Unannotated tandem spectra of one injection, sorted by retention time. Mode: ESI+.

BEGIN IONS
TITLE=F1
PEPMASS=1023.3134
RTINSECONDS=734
155.047 39
158.914 39
158.963 379
164.918 92
200.947 80
216.920 116
226.951 999
227.954 118
284.907 54
294.940 45
336.928 93
352.897 55
362.929 197
410.837 39
420.895 44
421.895 43
430.908 195
472.883 80
488.880 40
495.985 44
498.900 41
523.134 41
546.838 48
566.887 44
598.858 42
608.876 46
624.867 41
666.848 62
682.790 46
734.833 47
744.876 65
750.790 45
952.552 40
998.737 40
1016.842 46
END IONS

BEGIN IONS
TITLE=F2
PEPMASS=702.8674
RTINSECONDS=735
158.962 213
226.950 999
227.956 38
294.939 39
362.925 121
430.912 51
END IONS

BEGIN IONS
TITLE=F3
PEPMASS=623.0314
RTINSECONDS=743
125.988 64
245.942 43
267.938 92
269.938 53
274.942 49
289.936 54
290.918 56
291.934 98
309.958 50
311.952 45
331.907 57
331.952 109
350.936 47
351.968 109
353.949 53
371.953 43
393.969 297
395.963 72
411.982 58
413.976 72
415.975 202
416.952 56
455.985 185
457.985 89
475.994 231
477.920 55
477.986 355
478.995 97
496.005 43
539.894 62
540.010 902
541.015 173
558.016 307
559.019 61
602.004 63
623.034 999
END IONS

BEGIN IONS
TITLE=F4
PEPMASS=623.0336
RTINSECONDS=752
125.982 45
269.933 36
274.933 34
287.944 51
289.941 92
290.926 35
292.923 48
311.947 44
329.956 40
331.952 107
333.956 41
336.949 36
351.959 81
353.952 75
373.960 40
391.977 39
393.971 254
394.978 39
395.966 46
411.986 38
413.973 134
415.974 174
455.990 240
456.986 35
457.984 68
475.997 272
476.980 35
477.989 367
478.986 51
494.009 41
539.846 34
540.006 999
541.007 167
558.018 280
559.020 37
623.032 961
END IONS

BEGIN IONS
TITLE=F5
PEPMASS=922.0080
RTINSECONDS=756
226.875 54
301.140 158
622.024 119
664.717 58
690.580 74
922.015 999
END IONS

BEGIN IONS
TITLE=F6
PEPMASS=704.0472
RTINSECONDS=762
158.965 57
540.004 58
568.803 53
622.033 72
623.001 73
643.888 101
644.010 999
644.998 126
680.983 53
END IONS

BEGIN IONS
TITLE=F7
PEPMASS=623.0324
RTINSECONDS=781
204.973 41
269.937 48
274.929 33
287.948 46
289.940 92
290.927 45
291.935 42
292.922 37
311.949 41
329.958 46
331.954 125
333.947 45
349.964 41
351.962 119
352.951 34
353.953 45
373.963 54
393.969 243
394.969 35
395.962 50
413.978 167
414.973 40
415.972 130
416.960 38
455.986 191
457.988 63
475.994 270
477.987 406
478.988 76
540.006 999
541.006 130
558.016 389
559.017 42
623.032 910
END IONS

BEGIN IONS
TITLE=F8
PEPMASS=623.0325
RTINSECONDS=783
125.986 44
204.974 39
269.936 43
287.947 41
289.938 38
290.929 49
291.931 36
309.948 44
311.948 50
329.957 44
331.952 107
333.942 45
351.961 85
353.955 44
393.973 234
395.962 47
411.982 45
413.976 142
415.971 112
455.986 181
456.987 38
457.979 45
475.994 234
476.989 40
477.987 381
478.989 39
540.007 934
541.006 128
558.018 305
623.031 999
END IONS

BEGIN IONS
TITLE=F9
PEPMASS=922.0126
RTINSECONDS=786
150.028 33
364.972 29
518.828 29
677.998 34
789.978 39
922.015 999
END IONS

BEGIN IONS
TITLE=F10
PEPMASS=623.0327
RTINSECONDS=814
269.934 40
287.947 37
289.941 74
290.923 45
311.945 35
329.956 38
331.953 118
333.947 45
351.959 79
352.942 38
353.954 36
373.963 43
393.970 193
413.976 122
415.974 111
455.985 185
457.984 70
475.992 197
477.989 404
478.981 48
540.005 999
541.009 123
558.012 299
559.021 59
623.030 933
END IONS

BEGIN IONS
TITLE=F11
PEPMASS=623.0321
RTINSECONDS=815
125.985 44
269.935 40
287.944 55
289.941 62
290.931 40
291.937 40
331.953 132
333.948 50
351.959 91
353.954 59
373.962 44
393.971 228
395.969 48
413.978 190
415.971 161
455.986 201
457.985 58
475.994 256
477.991 368
478.981 52
540.007 979
541.004 109
558.016 333
559.022 50
623.032 999
END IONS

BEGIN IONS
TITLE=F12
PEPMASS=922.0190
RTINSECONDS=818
921.772 55
921.853 107
922.019 999
END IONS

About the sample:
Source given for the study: animalia
Mass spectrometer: maXis
Preparation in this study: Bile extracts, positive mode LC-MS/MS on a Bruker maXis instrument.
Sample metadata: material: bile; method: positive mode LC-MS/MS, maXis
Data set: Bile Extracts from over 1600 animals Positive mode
